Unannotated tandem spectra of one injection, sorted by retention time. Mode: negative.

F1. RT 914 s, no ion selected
mz	Relative (%)
414.0	100
454.0	65
602.7	82
635.5	12
792.0	24
806.2	47
812.2	24

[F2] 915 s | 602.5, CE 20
mz	Relative (%)
301.1	44
303.0	28
331.0	28
348.9	32
373.0	36
376.9	51
379.0	61
381.0	32
389.0	34
393.0	30
397.0	27
418.9	30
434.9	35
436.0	37
438.9	47
442.9	68
454.9	27
462.9	42
472.0	33
499.1	33
502.9	37
519.0	30
522.9	34
542.9	67
554.9	33
562.9	100
581.9	38
582.9	57

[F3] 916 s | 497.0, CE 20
mz	Relative (%)
298.9	6
303.0	7
305.0	6
307.0	8
311.0	6
313.0	16
317.0	8
323.0	12
326.9	6
329.0	12
333.0	45
336.9	9
351.0	14
353.0	17
354.9	6
357.0	21
358.9	10
370.9	15
373.0	31
376.9	22
390.9	6
393.0	17
397.0	18
416.9	26
436.9	36
456.9	24
476.9	39
496.9	100

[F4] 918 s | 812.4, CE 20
mz	Relative (%)
305.0	46
313.0	35
344.9	41
351.1	41
389.1	51
406.9	33
417.0	46
432.9	42
466.3	73
479.9	37
500.9	32
502.1	42
508.9	37
514.4	42
515.9	36
519.9	33
528.9	47
562.9	35
574.8	35
651.9	45
652.8	55
672.9	52
751.9	52
752.9	36
771.9	41
772.9	39
791.9	37
792.9	100

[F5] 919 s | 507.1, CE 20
mz	Relative (%)
301.0	8
303.0	11
305.0	8
313.2	8
317.0	13
323.0	7
333.2	8
341.0	14
343.0	21
353.0	13
355.0	9
359.0	21
361.0	14
362.9	11
366.9	11
379.0	13
381.0	10
386.9	16
401.0	13
402.9	11
406.9	21
419.0	12
426.9	21
446.9	35
466.9	27
486.9	49
506.9	100
507.2	11

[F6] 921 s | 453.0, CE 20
mz	Relative (%)
299.1	7
305.0	5
307.0	6
309.0	6
313.0	6
329.0	22
333.0	6
333.4	5
345.0	7
349.0	11
352.9	11
364.9	5
369.0	6
372.9	15
387.2	14
392.9	27
407.2	100
407.8	10
413.0	22
432.9	21
453.0	78

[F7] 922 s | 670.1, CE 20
mz	Relative (%)
362.0	9
374.0	10
386.0	10
392.9	10
396.0	15
406.0	11
414.0	9
426.0	11
437.9	11
445.9	15
461.9	10
465.9	18
477.9	8
485.9	11
489.9	18
499.9	9
505.9	16
509.9	15
526.0	12
529.9	13
545.9	12
549.9	18
569.9	19
589.9	15
609.9	23
629.9	18
649.9	24
669.9	100

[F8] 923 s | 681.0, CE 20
mz	Relative (%)
345.0	16
353.0	19
355.0	17
360.9	15
373.0	16
381.0	15
395.0	30
409.1	25
417.0	15
427.0	22
433.0	23
437.0	18
439.0	17
454.9	24
456.9	16
477.0	25
494.9	26
516.9	33
536.9	24
540.8	18
541.1	15
556.9	15
560.9	26
600.9	23
620.9	29
640.9	46
660.9	46
680.9	100

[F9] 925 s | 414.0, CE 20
mz	Relative (%)
113.0	9
169.1	4
199.0	3
206.1	6
224.0	6
238.1	5
242.1	4
262.0	8
264.0	4
270.1	3
308.0	8
311.1	11
314.0	20
326.0	14
327.0	5
328.0	8
329.0	13
330.0	14
331.0	4
334.0	28
346.0	5
350.0	5
354.0	31
354.3	4
373.9	45
393.9	36
414.0	100
414.3	9

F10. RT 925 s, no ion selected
mz	Relative (%)
407.3	22
445.2	41
455.1	100
489.8	33
717.2	52

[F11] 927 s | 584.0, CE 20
mz	Relative (%)
312.0	12
328.1	13
336.0	12
339.9	26
343.1	13
351.9	12
356.0	16
358.0	15
360.0	23
380.0	16
393.9	15
399.9	20
403.9	13
416.0	12
416.9	16
419.9	13
439.9	22
460.0	17
463.9	42
477.9	14
483.9	21
503.9	34
519.9	15
523.9	32
543.9	53
563.9	70
583.9	100
584.4	18

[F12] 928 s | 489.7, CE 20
mz	Relative (%)
302.0	10
304.0	8
305.9	13
308.0	7
316.0	14
318.0	16
322.0	23
324.0	6
326.0	7
342.0	14
343.9	10
345.9	11
350.0	8
361.9	11
364.0	9
366.0	18
370.0	26
384.0	8
385.9	11
390.0	16
405.9	7
409.9	46
427.5	7
429.9	48
449.9	38
469.9	42
470.5	28
489.9	100

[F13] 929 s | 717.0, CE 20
mz	Relative (%)
316.9	18
319.0	33
355.9	17
387.0	17
407.0	17
419.0	15
440.9	22
448.9	19
458.9	21
492.9	17
496.9	28
502.9	20
508.9	22
513.0	31
528.8	19
530.9	16
532.9	32
536.9	17
547.0	21
548.9	16
550.9	24
552.9	31
577.0	33
597.0	36
636.9	62
656.9	33
696.9	50
716.9	100

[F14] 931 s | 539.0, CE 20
mz	Relative (%)
301.0	9
302.9	10
307.1	11
329.0	8
334.9	22
339.0	10
343.0	11
346.9	9
351.0	10
355.0	23
370.9	15
373.0	17
374.9	21
378.9	12
394.9	16
398.9	13
410.9	20
415.0	14
418.9	10
432.9	11
438.9	28
451.0	10
452.9	10
458.9	25
478.9	55
498.9	25
518.9	45
538.9	100

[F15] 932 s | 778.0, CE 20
mz	Relative (%)
227.2	8
255.2	83
333.2	20
354.0	12
359.9	6
414.0	18
418.0	16
462.4	12
480.2	39
494.0	10
538.0	12
574.0	7
607.8	16
609.9	5
611.9	5
657.9	8
697.9	6
717.9	10
718.4	100
737.8	9
777.7	8
778.0	12

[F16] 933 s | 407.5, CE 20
mz	Relative (%)
216.0	4
233.2	3
258.9	2
293.0	2
299.1	2
300.0	2
303.1	6
304.0	3
307.0	2
308.0	14
319.0	3
320.0	4
327.0	3
328.1	2
339.0	13
341.9	3
345.1	4
346.9	3
348.0	8
366.9	3
367.9	15
369.9	4
387.2	42
387.7	3
387.9	4
390.0	5
407.2	100
407.9	34

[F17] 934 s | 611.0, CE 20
mz	Relative (%)
333.0	10
344.9	10
367.0	19
377.0	11
379.0	11
381.0	10
387.0	19
390.9	12
398.9	13
400.9	17
405.0	11
407.0	32
426.9	29
429.0	9
445.1	10
446.9	28
450.9	18
462.9	13
466.9	17
470.9	10
486.9	15
490.9	23
510.9	20
531.0	25
550.9	35
570.9	25
590.9	44
610.9	100

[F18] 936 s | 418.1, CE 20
mz	Relative (%)
181.0	18
234.0	3
245.0	3
266.0	3
270.1	3
290.0	3
294.0	4
298.0	7
302.0	3
304.0	4
306.0	3
310.0	5
312.0	5
314.0	6
315.0	5
316.0	3
318.0	16
330.0	12
334.0	8
338.0	24
340.0	3
349.9	5
358.0	30
369.9	4
372.0	4
378.0	30
397.9	22
417.9	100

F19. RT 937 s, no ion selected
mz	Relative (%)
401.2	76
446.5	57
489.3	14
497.1	100
550.4	24

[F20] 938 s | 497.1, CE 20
mz	Relative (%)
205.2	7
303.0	17
305.1	9
313.0	17
325.0	8
329.0	9
331.0	24
333.0	34
340.9	7
351.1	12
353.0	15
356.9	19
371.0	10
371.4	8
373.0	18
376.9	25
391.0	22
393.0	18
397.0	19
401.0	7
416.9	25
429.0	7
433.2	9
436.9	38
456.9	44
476.9	35
496.9	100
497.3	22

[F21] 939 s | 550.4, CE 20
mz	Relative (%)
311.0	17
311.9	18
317.0	21
319.0	36
327.0	17
335.0	30
337.0	17
340.9	48
346.9	100
355.0	20
359.0	19
366.9	65
374.9	28
383.0	19
385.0	18
387.0	51
402.9	38
404.9	34
407.0	38
411.0	28
424.9	21
426.9	31
430.9	28
450.9	33
470.9	56
490.9	39
510.9	68
530.9	66

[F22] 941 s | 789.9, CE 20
mz	Relative (%)
313.1	16
330.9	12
385.9	10
425.9	13
452.9	10
453.9	14
463.9	12
474.3	10
477.9	11
492.3	65
500.0	14
501.9	15
537.9	17
544.0	12
549.9	10
564.0	25
565.9	16
585.8	26
627.8	10
629.9	10
645.9	17
649.9	10
689.9	20
710.0	23
730.4	64
749.8	19
769.9	27
789.9	100

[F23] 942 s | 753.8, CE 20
mz	Relative (%)
305.9	19
331.9	23
356.2	19
376.9	27
377.9	19
396.1	23
406.0	18
454.9	19
459.8	19
473.9	34
490.0	23
508.0	26
511.8	21
522.1	19
549.9	23
559.0	27
565.9	39
569.9	60
608.0	19
610.1	19
613.9	31
633.8	47
673.9	60
686.0	19
693.8	18
713.9	27
733.9	89
753.9	100

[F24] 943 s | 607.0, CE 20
mz	Relative (%)
307.0	11
315.0	13
335.0	9
343.0	15
351.0	9
355.0	11
373.0	9
375.0	9
383.0	10
388.9	9
401.0	15
402.9	14
413.0	10
420.9	11
422.9	14
442.9	19
446.9	9
458.9	10
462.9	14
466.9	12
486.9	26
506.9	20
526.9	26
539.0	9
546.9	30
566.8	16
586.9	43
606.9	100

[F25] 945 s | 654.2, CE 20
mz	Relative (%)
305.0	9
316.1	11
376.0	11
390.1	11
392.0	9
401.9	10
409.9	9
426.0	15
428.0	10
433.9	10
445.9	12
448.0	15
450.0	25
453.9	11
469.9	22
487.9	11
489.9	15
493.9	10
513.9	15
520.0	10
533.9	10
547.9	12
553.9	16
573.9	31
593.9	28
613.9	23
633.9	40
653.9	100

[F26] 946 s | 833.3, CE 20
mz	Relative (%)
281.2	21
282.2	17
307.0	8
309.2	30
310.3	31
371.0	20
454.9	9
478.9	9
505.0	8
508.3	26
509.2	14
511.0	10
520.9	11
546.9	9
566.9	12
570.9	14
585.0	11
588.9	8
605.9	8
606.8	8
608.9	9
685.0	11
708.8	8
732.8	9
752.9	8
773.4	100
792.8	9
812.8	17

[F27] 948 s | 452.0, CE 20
mz	Relative (%)
152.0	3
187.9	4
258.1	3
268.0	9
288.0	3
303.9	21
306.2	5
308.0	22
312.0	6
318.1	16
328.0	4
332.0	14
337.9	4
345.0	3
346.0	17
348.0	4
349.0	3
351.9	16
363.9	6
364.2	4
371.9	11
388.0	6
392.0	33
406.3	13
411.9	41
432.0	25
451.9	100
452.3	9

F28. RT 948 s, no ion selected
mz	Relative (%)
407.1	40
415.7	93
807.0	53
835.2	100

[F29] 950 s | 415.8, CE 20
mz	Relative (%)
206.1	3
243.9	3
250.0	6
252.0	4
294.0	5
306.0	4
308.1	5
310.1	3
312.0	13
316.0	16
327.9	14
329.1	6
330.1	6
332.0	3
333.0	10
336.0	13
348.0	9
350.0	4
351.9	8
354.1	3
355.9	29
358.0	6
370.1	8
372.0	4
376.0	27
395.9	35
396.3	5
415.9	100

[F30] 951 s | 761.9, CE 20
mz	Relative (%)
307.1	7
374.1	5
387.2	17
405.2	46
556.0	4
595.8	5
641.9	5
661.9	4
681.9	6
715.4	100
716.0	5
716.4	9
741.9	8
761.9	16

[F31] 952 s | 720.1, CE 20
mz	Relative (%)
319.9	22
323.0	24
333.9	27
339.0	31
354.0	24
382.9	46
393.9	27
401.0	31
460.0	33
475.9	34
514.0	54
522.0	45
535.9	33
537.9	33
551.9	33
553.9	24
573.9	36
595.8	34
597.8	24
599.9	42
619.9	64
630.0	30
639.9	100
656.0	24
659.9	69
679.9	64
699.9	45
719.9	100

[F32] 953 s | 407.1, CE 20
mz	Relative (%)
191.1	3
215.0	3
221.0	6
263.0	5
279.0	6
281.0	4
283.0	11
299.0	11
301.0	13
303.0	13
305.0	4
307.0	8
317.0	5
319.0	11
321.0	6
323.0	3
327.0	23
335.2	4
339.0	13
343.0	7
347.0	37
359.0	7
366.9	50
386.9	30
387.2	33
387.7	6
406.9	78
407.2	100

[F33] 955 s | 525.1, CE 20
mz	Relative (%)
301.0	17
313.0	15
315.0	9
319.1	20
321.0	19
330.9	9
337.0	10
339.0	15
340.9	24
358.9	20
361.0	21
376.9	9
381.0	20
384.9	11
398.9	18
401.0	20
404.9	18
418.9	16
420.9	9
424.9	24
440.9	13
444.9	24
461.0	9
464.9	41
484.9	33
504.9	47
524.9	100
525.3	22

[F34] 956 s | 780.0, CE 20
mz	Relative (%)
152.9	17
255.2	41
371.0	30
373.1	19
382.0	17
395.0	43
450.0	20
474.0	29
487.0	21
494.1	17
495.9	21
515.9	29
530.0	49
532.0	23
540.0	35
548.0	20
550.0	33
556.0	24
619.9	29
639.9	21
661.8	24
699.9	57
719.4	25
719.9	36
739.8	29
759.9	50
779.9	100
780.1	17

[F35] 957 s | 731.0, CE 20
mz	Relative (%)
301.0	22
359.0	24
369.1	21
379.0	23
390.9	20
405.1	20
417.0	37
423.0	22
440.9	25
445.0	22
459.0	28
460.9	38
504.9	26
506.9	34
526.9	41
544.9	27
546.9	40
565.0	30
570.9	31
578.9	26
586.9	21
591.0	43
630.9	50
650.9	47
670.8	31
690.8	46
710.9	43
730.9	100

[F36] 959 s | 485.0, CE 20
mz	Relative (%)
141.1	7
299.0	6
301.0	24
305.0	8
315.1	17
317.0	9
319.0	15
321.0	25
325.0	7
339.0	23
340.9	48
345.0	10
356.9	10
359.0	12
361.0	29
364.9	17
377.0	17
379.0	21
380.9	11
385.0	22
397.0	11
404.9	45
417.1	10
424.9	58
444.9	45
448.9	8
464.9	70
484.9	100

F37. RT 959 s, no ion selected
mz	Relative (%)
426.4	100
806.5	20
887.6	50

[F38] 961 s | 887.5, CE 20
mz	Relative (%)
305.3	16
333.2	18
335.0	19
337.4	41
338.2	32
366.3	66
407.9	29
419.2	35
428.8	18
438.0	15
474.0	28
493.9	18
519.9	18
535.0	18
554.9	18
562.9	18
594.4	15
598.0	35
603.8	15
624.0	15
642.0	18
667.8	24
687.0	18
747.8	15
785.0	15
827.4	62
887.4	100
887.8	18

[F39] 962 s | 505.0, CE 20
mz	Relative (%)
301.1	9
311.0	9
317.0	14
319.0	11
323.0	6
329.1	14
330.9	8
337.0	8
340.9	23
343.0	6
347.1	13
357.0	11
359.0	7
361.0	28
364.9	11
377.0	14
379.0	12
381.0	27
385.0	20
394.9	6
400.9	11
404.9	39
420.9	7
424.9	49
444.9	49
464.9	39
484.9	42
504.9	100

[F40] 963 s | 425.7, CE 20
mz	Relative (%)
204.0	7
222.1	7
232.9	8
258.1	6
282.1	4
290.1	4
292.1	6
298.0	11
300.0	3
302.0	9
303.0	5
306.0	10
306.5	7
319.9	4
326.0	9
328.0	4
338.0	9
340.0	4
345.9	10
348.0	5
356.0	4
358.0	5
366.0	31
377.9	5
379.3	8
385.9	20
406.0	31
425.9	100

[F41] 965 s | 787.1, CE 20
mz	Relative (%)
311.1	28
351.0	21
385.0	19
390.9	18
395.0	18
414.9	20
426.9	17
444.9	18
458.9	19
465.0	22
479.0	18
492.0	22
494.9	15
503.0	18
522.8	16
562.9	29
567.0	17
581.0	17
582.8	23
618.9	38
646.9	29
666.8	24
686.9	40
706.9	17
727.0	25
746.9	25
766.8	42
786.8	100

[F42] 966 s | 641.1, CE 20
mz	Relative (%)
330.9	19
346.9	19
351.0	21
389.0	28
392.9	33
396.9	22
402.9	24
404.9	23
408.9	22
426.9	14
432.9	21
434.9	30
437.0	21
454.9	21
457.1	24
460.0	15
460.9	14
470.9	17
472.9	18
476.9	14
478.9	16
481.0	23
520.9	25
540.9	53
581.0	39
600.9	40
620.9	73
640.9	100

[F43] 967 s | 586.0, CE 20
mz	Relative (%)
197.0	14
304.0	19
334.0	14
354.0	16
360.0	14
366.0	14
370.1	14
381.9	32
387.9	31
391.1	17
426.0	33
429.9	14
432.0	22
441.9	29
446.0	33
459.9	15
465.9	24
481.9	25
482.9	14
485.9	19
497.9	19
505.9	46
512.2	25
525.9	82
545.9	49
565.9	71
585.9	100
586.3	22

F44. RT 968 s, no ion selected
mz	Relative (%)
402.0	53
406.7	20
458.2	53
479.8	100
583.4	100

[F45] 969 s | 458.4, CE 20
mz	Relative (%)
172.1	10
184.1	10
211.2	16
310.0	13
314.0	17
315.0	14
318.0	12
332.0	35
333.0	13
334.0	14
338.0	19
351.0	16
351.9	14
354.0	17
355.0	45
358.0	34
358.9	24
370.0	16
374.9	19
378.0	24
379.0	39
397.9	35
398.9	35
417.9	31
418.9	46
438.0	57
438.9	57
458.0	100

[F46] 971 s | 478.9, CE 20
mz	Relative (%)
295.0	9
303.0	6
307.0	7
310.0	6
315.0	26
316.9	14
327.0	7
330.9	10
333.0	10
335.0	31
339.0	9
344.9	5
352.9	10
355.0	11
358.9	17
373.0	8
375.0	15
378.9	26
390.9	10
392.9	7
394.9	5
398.9	19
405.2	33
411.0	6
418.9	36
438.9	34
458.9	37
478.9	100

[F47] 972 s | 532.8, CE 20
mz	Relative (%)
317.0	11
318.9	13
322.9	22
329.0	28
340.9	12
349.0	38
349.5	16
358.9	15
365.0	12
366.9	22
369.0	30
373.0	11
388.9	14
392.9	22
396.9	14
404.9	12
406.9	22
408.9	23
412.9	28
425.0	18
426.9	19
432.9	31
452.9	46
464.9	16
473.0	30
492.9	28
512.9	53
532.9	100

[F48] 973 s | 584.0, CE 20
mz	Relative (%)
310.0	17
340.0	12
342.1	7
352.0	9
360.0	8
365.9	9
372.0	10
373.0	12
374.0	17
379.9	21
384.2	11
396.0	16
400.0	20
424.1	11
432.0	7
440.0	22
456.0	14
463.9	10
464.1	8
478.0	12
483.9	24
503.9	14
523.9	26
543.9	26
563.9	39
564.1	8
566.0	8
583.9	100

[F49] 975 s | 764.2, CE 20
mz	Relative (%)
255.2	52
319.1	28
366.1	23
378.0	23
402.0	34
429.9	30
448.3	25
450.0	45
454.0	25
466.2	70
484.0	22
511.9	28
538.0	39
538.9	23
563.6	100
565.9	84
579.8	39
589.8	25
643.8	75
663.9	64
703.9	58
704.4	80
717.5	23
718.4	83
723.9	34
743.9	50
744.4	41
763.9	88

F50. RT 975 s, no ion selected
mz	Relative (%)
415.0	86
445.0	64
467.0	64
573.2	57
690.9	100

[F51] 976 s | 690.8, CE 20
mz	Relative (%)
313.0	13
372.9	16
391.0	15
402.9	15
413.0	19
418.9	14
426.9	15
442.9	16
446.9	16
450.9	13
458.9	15
467.0	23
484.9	16
486.9	14
488.9	13
507.0	22
522.8	14
526.9	19
544.9	14
546.9	12
550.9	22
571.0	25
590.9	19
610.9	21
627.0	17
630.9	42
670.9	31
690.9	100

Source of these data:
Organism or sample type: Mus musculus
Mass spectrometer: ABI Sciex 5500 QTrap
Preparation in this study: Lens homogenized in PBS, chloroform/methanol extraction with NaCl phase separation, dried organic phase reconstituted in chloroform/methanol; reversed-phase C18 LC, negative mode on ABI Sciex 5500 QTrap (EMS with IDA, precursor scans).
Material: embryonic eye lens
Genotype: wild type
Time: embryonic day 18.5
Method: precursor scan 283, negative mode, C18
This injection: chromatography: Reversed phase; Thermo Accucore C18 (100 x 4.6mm, 2um)
Title: Deficiency in glutathione peroxidase 4 (GPX4) results in abnormal lens development and newborn cataract
Repository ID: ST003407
